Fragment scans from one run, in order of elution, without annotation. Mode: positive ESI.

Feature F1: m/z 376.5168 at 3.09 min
HIGH (over 33%):
294.0539
MID (8 to 33%):
169.0729; 320.0337; 213.0655; 277.0245
LOW (up to 8%):
259.0160; 168.0695; 211.0451; 187.0363; 233.0422; 232.0238; 195.0509; 203.0267; 185.0738

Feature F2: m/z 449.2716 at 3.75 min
HIGH (over 33%):
449.2678
MID (8 to 33%):
255.2146
LOW (up to 8%):
221.1591; 161.1326; 125.0002; 203.1543; 290.9682

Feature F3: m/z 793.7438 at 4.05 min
HIGH (over 33%):
213.0853; 284.1246; 339.2010
MID (8 to 33%):
211.1431; 183.1476; 514.1759; 763.9224; 443.1426; 185.0538; 231.0589; 203.0650; 214.0903; 185.0881; 515.1802

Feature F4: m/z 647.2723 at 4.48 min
HIGH (over 33%):
299.1395; 313.1166; 283.1016; 329.1507; 331.1287; 271.1059; 325.1176
MID (8 to 33%):
300.1234; 314.1219; 327.1236; 301.1188; 525.1866; 647.2789; 330.1510

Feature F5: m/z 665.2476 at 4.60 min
HIGH (over 33%):
315.1330; 315.0979; 233.0918; 188.0689
MID (8 to 33%):
205.0929; 443.1418; 291.0949; 316.1368; 232.0853; 315.0555; 333.1087; 622.0242; 316.1006; 234.0918

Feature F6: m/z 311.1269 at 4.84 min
HIGH (over 33%):
175.0392; 251.0718
MID (8 to 33%):
189.0530; 191.0329; 215.0720; 237.1036; 252.0751; 121.0259; 176.0424; 183.0793; 223.0759
LOW (up to 8%):
107.0455; 163.0343; 105.0721

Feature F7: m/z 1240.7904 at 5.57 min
HIGH (over 33%):
288.1547
MID (8 to 33%):
169.0967; 120.0799; 289.1595; 136.0764; 440.2124; 270.1427; 416.2159; 441.2141; 191.1025; 248.1230; 216.1002; 398.1989; 382.2050

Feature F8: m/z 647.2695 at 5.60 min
HIGH (over 33%):
299.1385
MID (8 to 33%):
647.2661; 255.1139; 300.1412
LOW (up to 8%):
327.1374; 443.1454; 285.1238; 233.0905; 441.1735; 313.1591; 443.1907; 215.0861; 301.1219; 315.1105

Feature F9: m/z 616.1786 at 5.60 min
HIGH (over 33%):
616.1759; 557.1641
MID (8 to 33%):
558.1662; 614.1775
LOW (up to 8%):
539.9974; 557.0961; 555.1522

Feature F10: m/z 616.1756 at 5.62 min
HIGH (over 33%):
616.1739; 557.1633
MID (8 to 33%):
558.1714; 614.1788
LOW (up to 8%):
559.1694; 498.1412; 555.1608; 518.0316; 299.1381; 300.1390; 498.2318

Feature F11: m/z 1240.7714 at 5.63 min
HIGH (over 33%):
288.1544
MID (8 to 33%):
169.0966; 440.2112; 416.2141; 120.0794; 136.0750; 289.1567; 270.1446; 191.0997; 129.0999; 399.1970
LOW (up to 8%):
141.0981; 398.2007; 248.1213

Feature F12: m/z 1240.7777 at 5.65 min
HIGH (over 33%):
288.1541
MID (8 to 33%):
440.2146; 169.0964; 289.1618; 120.0801; 416.2126; 136.0750; 270.1404; 141.1004; 398.2047; 129.1015; 191.1011
LOW (up to 8%):
283.1423; 687.3661

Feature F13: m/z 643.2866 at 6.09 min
HIGH (over 33%):
283.0179; 643.2908; 463.2219; 265.0073
MID (8 to 33%):
481.2259; 361.2729; 176.9940; 195.0012; 286.9911; 357.0591; 203.0503
LOW (up to 8%):
464.2090; 461.2015; 463.1765

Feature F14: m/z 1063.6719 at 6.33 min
HIGH (over 33%):
520.3378; 544.3379; 184.0720
MID (8 to 33%):
1063.6693; 545.3416; 521.3414; 104.1061
LOW (up to 8%):
502.3286; 546.3430; 522.3425; 526.3289; 542.3192; 185.0753

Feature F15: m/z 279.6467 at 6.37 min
HIGH (over 33%):
184.0721; 216.9774; 104.1057; 190.9628
MID (8 to 33%):
125.0002; 136.9289; 228.9740; 162.9455; 112.9893; 180.9593; 172.9511; 86.0947; 154.9433; 198.9668

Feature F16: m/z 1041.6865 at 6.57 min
HIGH (over 33%):
496.3385; 546.3543; 184.0719
MID (8 to 33%):
547.3579; 497.3417; 104.1060; 1041.6858
LOW (up to 8%):
478.3281; 548.3610; 528.3442; 498.3431; 185.0757

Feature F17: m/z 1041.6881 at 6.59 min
HIGH (over 33%):
496.3390; 546.3557; 184.0725
MID (8 to 33%):
104.1068; 547.3582; 497.3428; 1041.6877; 518.3208
LOW (up to 8%):
478.3311; 528.3465; 548.3618; 544.3391; 498.3446; 185.0767

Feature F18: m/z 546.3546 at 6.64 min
HIGH (over 33%):
184.0704
MID (8 to 33%):
104.1045; 146.9799
LOW (up to 8%):
339.2847; 546.3531; 485.2581; 185.0739; 124.9963; 340.2894; 544.3323

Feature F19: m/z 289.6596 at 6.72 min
HIGH (over 33%):
214.9405; 256.0021; 184.0735
MID (8 to 33%):
240.0972; 188.9223; 104.1077; 274.0145; 237.9875; 270.9642; 124.9968; 196.9292; 232.9538; 252.9542; 240.9539

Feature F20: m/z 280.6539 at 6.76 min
HIGH (over 33%):
184.0725; 190.9630; 104.1061; 216.9799
MID (8 to 33%):
149.0200; 198.9693; 124.9983; 228.9789; 136.9276; 172.9508; 162.9473; 112.9902
LOW (up to 8%):
163.0189; 154.9459

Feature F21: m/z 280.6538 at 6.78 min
HIGH (over 33%):
149.0219
MID (8 to 33%):
216.9779; 190.9621; 184.0751; 150.0272; 172.9517; 104.1059; 228.9787
LOW (up to 8%):
198.9641; 121.0261; 232.9703; 124.9975; 163.0180; 219.0616

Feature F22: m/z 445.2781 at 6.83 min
HIGH (over 33%):
195.0640; 223.0601; 167.0695; 151.0751; 169.0491
MID (8 to 33%):
149.0587; 241.0694; 141.0537; 169.0859; 197.0806; 123.0787; 196.0676; 221.0424; 121.0637

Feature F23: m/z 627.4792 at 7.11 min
HIGH (over 33%):
325.2348
MID (8 to 33%):
624.0333; 184.0752; 326.2435; 133.0842; 625.0303; 542.0228; 226.9330
LOW (up to 8%):
89.0606; 105.1074; 204.9773; 544.5113; 417.2532; 285.1709

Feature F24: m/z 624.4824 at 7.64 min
HIGH (over 33%):
622.0288
MID (8 to 33%):
540.0051
LOW (up to 8%):
477.9905; 558.0170; 196.1172; 475.9926; 455.9880; 393.9696; 415.9708; 331.9508; 413.9738

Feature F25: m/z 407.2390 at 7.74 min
HIGH (over 33%):
407.2401; 184.0720
MID (8 to 33%):
262.2535
LOW (up to 8%):
264.2682; 124.9954; 265.2680; 189.0068; 172.9927; 264.2274; 124.1057; 95.0896; 331.2122; 87.1026; 176.0020

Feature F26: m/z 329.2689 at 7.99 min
HIGH (over 33%):
184.0748; 236.2408
MID (8 to 33%):
124.9993; 237.2405; 185.0734
LOW (up to 8%):
264.2571; 123.0768; 95.0858; 107.0870; 265.2729; 126.0051; 124.0778; 256.2589

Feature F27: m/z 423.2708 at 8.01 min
HIGH (over 33%):
423.2713; 184.0733
MID (8 to 33%):
367.2002
LOW (up to 8%):
86.0957; 195.0744; 185.0778; 166.9967; 104.1082; 163.0178; 169.0266; 191.0045; 185.0276; 177.9975; 291.2279

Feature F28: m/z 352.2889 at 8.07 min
HIGH (over 33%):
184.0726; 264.2671
MID (8 to 33%):
124.9990; 265.2706; 185.0734
LOW (up to 8%):
86.0957; 98.9830; 256.2626; 264.2133

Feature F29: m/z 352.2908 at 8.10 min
HIGH (over 33%):
184.0723; 264.2672
MID (8 to 33%):
124.9988; 265.2698
LOW (up to 8%):
185.0757; 86.0952; 256.2613

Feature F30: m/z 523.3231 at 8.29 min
HIGH (over 33%):
523.3212
MID (8 to 33%):
184.0719; 521.3082
LOW (up to 8%):
467.2585; 465.2452; 468.2564; 185.0756; 104.1081; 124.9958; 521.2263; 411.1952; 341.3102; 186.0819; 466.2328

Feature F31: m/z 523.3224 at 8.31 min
HIGH (over 33%):
523.3239
MID (8 to 33%):
184.0727; 521.3083
LOW (up to 8%):
467.2603; 468.2648; 185.0790; 465.2452; 104.1069; 242.0737; 105.0707; 224.0681; 121.1020; 124.9979

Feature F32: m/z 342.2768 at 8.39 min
HIGH (over 33%):
184.0716
MID (8 to 33%):
262.2527; 264.2654; 124.9962
LOW (up to 8%):
185.0796; 256.2578; 265.2630; 96.0816; 263.2548; 86.0958; 135.1144; 229.1290; 80.0465; 94.0672

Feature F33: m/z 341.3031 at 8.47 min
HIGH (over 33%):
184.0719
MID (8 to 33%):
264.2665; 262.2513; 125.0006
LOW (up to 8%):
184.0420; 185.0741; 125.9978; 213.8601; 110.0921; 135.1206

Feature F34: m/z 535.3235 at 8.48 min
HIGH (over 33%):
535.3231
MID (8 to 33%):
184.0750; 479.2599
LOW (up to 8%):
279.1547; 480.2633; 282.2783; 363.1670; 423.1916; 279.1193; 405.1920; 255.0758; 104.1037; 79.0558; 277.2015

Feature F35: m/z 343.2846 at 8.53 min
HIGH (over 33%):
184.0716
MID (8 to 33%):
124.9984; 264.2635; 262.2491
LOW (up to 8%):
98.9847; 86.0957; 265.2731; 96.0785; 163.0340; 185.0794; 236.2382; 117.0698; 341.2673; 134.1019

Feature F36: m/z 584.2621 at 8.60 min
HIGH (over 33%):
299.1371
MID (8 to 33%):
300.1410; 286.1295
LOW (up to 8%):
227.1153; 269.1039; 271.1426; 569.2361; 287.1324; 301.1443; 213.1018

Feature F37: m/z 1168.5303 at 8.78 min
HIGH (over 33%):
299.1385; 584.2623; 286.1288
MID (8 to 33%):
585.2623; 184.0709; 300.1456
LOW (up to 8%):
287.1327; 586.2686; 301.1431; 587.2676

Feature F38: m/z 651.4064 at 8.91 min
HIGH (over 33%):
651.4075; 184.0723
MID (8 to 33%):
185.0746; 649.3929
LOW (up to 8%):
595.3459; 186.0799; 521.2726; 596.3404; 278.1476

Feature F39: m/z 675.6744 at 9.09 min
HIGH (over 33%):
338.3404; 184.0723
MID (8 to 33%):
321.3133; 339.3435; 303.3031; 149.1315
LOW (up to 8%):
322.3169; 240.2310; 135.1154; 268.2611; 254.2449; 128.1050; 163.1474; 304.3080

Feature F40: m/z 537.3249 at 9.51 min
HIGH (over 33%):
309.1035; 253.0416; 365.1666; 282.2773
MID (8 to 33%):
366.1697; 310.1046; 499.2731; 421.2325; 254.0482; 283.2835
LOW (up to 8%):
147.1183; 327.1172; 271.0468; 284.2874

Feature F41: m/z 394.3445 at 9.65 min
HIGH (over 33%):
394.3453
MID (8 to 33%):
134.0954; 184.0701; 149.0218
LOW (up to 8%):
323.2636; 264.2684; 322.2516; 150.0331; 135.0983; 124.9996

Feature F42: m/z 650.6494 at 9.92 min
HIGH (over 33%):
264.2668
MID (8 to 33%):
265.2708; 282.2798; 252.2668
LOW (up to 8%):
266.2764; 283.2806; 633.6462; 632.6375; 109.0982; 631.6178; 368.3891; 481.2010; 630.6015; 365.3212

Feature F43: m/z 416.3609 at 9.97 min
HIGH (over 33%):
151.0745
MID (8 to 33%):
150.0675; 191.1060; 416.3630; 152.0803
LOW (up to 8%):
122.0737; 164.0807; 177.0867; 205.1181; 192.1113; 105.0702; 135.0782; 165.0890; 173.0958

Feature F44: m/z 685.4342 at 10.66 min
HIGH (over 33%):
685.4378
LOW (up to 8%):
685.2845; 685.2422; 685.2006

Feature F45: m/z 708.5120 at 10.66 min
HIGH (over 33%):
551.3294; 495.2621; 607.3904; 663.4530; 552.3316
MID (8 to 33%):
664.4533; 496.2708; 439.1983; 608.3926; 553.3321
LOW (up to 8%):
497.2702; 665.4578; 551.2551; 664.3900

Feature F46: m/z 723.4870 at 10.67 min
HIGH (over 33%):
685.4341; 551.3262; 495.2648; 607.3895
MID (8 to 33%):
686.4407; 663.4529; 552.3310; 608.3927; 664.4564; 496.2675
LOW (up to 8%):
439.2039; 497.2679; 553.3264; 609.3942

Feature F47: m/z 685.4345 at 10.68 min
HIGH (over 33%):
685.4338
LOW (up to 8%):
685.1657

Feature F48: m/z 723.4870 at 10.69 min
HIGH (over 33%):
685.4336; 551.3264; 495.2648; 607.3884
MID (8 to 33%):
552.3315; 686.4376; 663.4484; 496.2671; 608.3929; 439.2034; 664.4526
LOW (up to 8%):
553.3297; 609.3954; 497.2751

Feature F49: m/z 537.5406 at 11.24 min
HIGH (over 33%):
282.2781
MID (8 to 33%):
283.2807; 299.3064; 281.2959
LOW (up to 8%):
181.0837

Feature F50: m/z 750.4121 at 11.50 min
HIGH (over 33%):
709.3815; 710.3787
MID (8 to 33%):
711.3781; 712.3830
LOW (up to 8%):
709.2781; 710.2979; 441.3019; 693.3663

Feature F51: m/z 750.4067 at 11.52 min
HIGH (over 33%):
709.3750; 710.3840; 711.3806
MID (8 to 33%):
712.3831
LOW (up to 8%):
693.3482; 695.3483; 223.2066; 709.2538

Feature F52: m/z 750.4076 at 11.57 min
HIGH (over 33%):
709.3829; 711.3770; 710.3846
MID (8 to 33%):
712.3808
LOW (up to 8%):
693.3494; 710.3030; 713.4087; 695.3497

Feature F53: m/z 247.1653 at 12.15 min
HIGH (over 33%):
124.0873; 148.0839
MID (8 to 33%):
107.0616; 125.0928
LOW (up to 8%):
165.1138

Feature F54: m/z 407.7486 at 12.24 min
HIGH (over 33%):
184.0721; 163.0150; 335.1673; 124.9984; 333.1504; 189.0043; 181.0251; 174.9894
MID (8 to 33%):
334.1636; 351.1628; 185.0095; 203.0191; 331.1382; 225.0424

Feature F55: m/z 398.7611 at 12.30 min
HIGH (over 33%):
337.2041; 133.9700; 115.9594
MID (8 to 33%):
331.2139; 163.0159; 319.1916; 338.2052; 184.0740; 124.9989; 313.2018; 151.9797; 373.9635; 331.9517; 247.9339

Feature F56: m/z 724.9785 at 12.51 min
HIGH (over 33%):
701.9608; 703.9594
MID (8 to 33%):
683.9473; 711.9644; 681.9480; 582.0179; 702.9611; 685.9497
LOW (up to 8%):
602.0167; 704.9542; 724.9814; 622.0359; 713.9484; 712.9642

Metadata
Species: Homo sapiens
MS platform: maXis
Sample: material: plasma
Data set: S aureus infection biomarkers
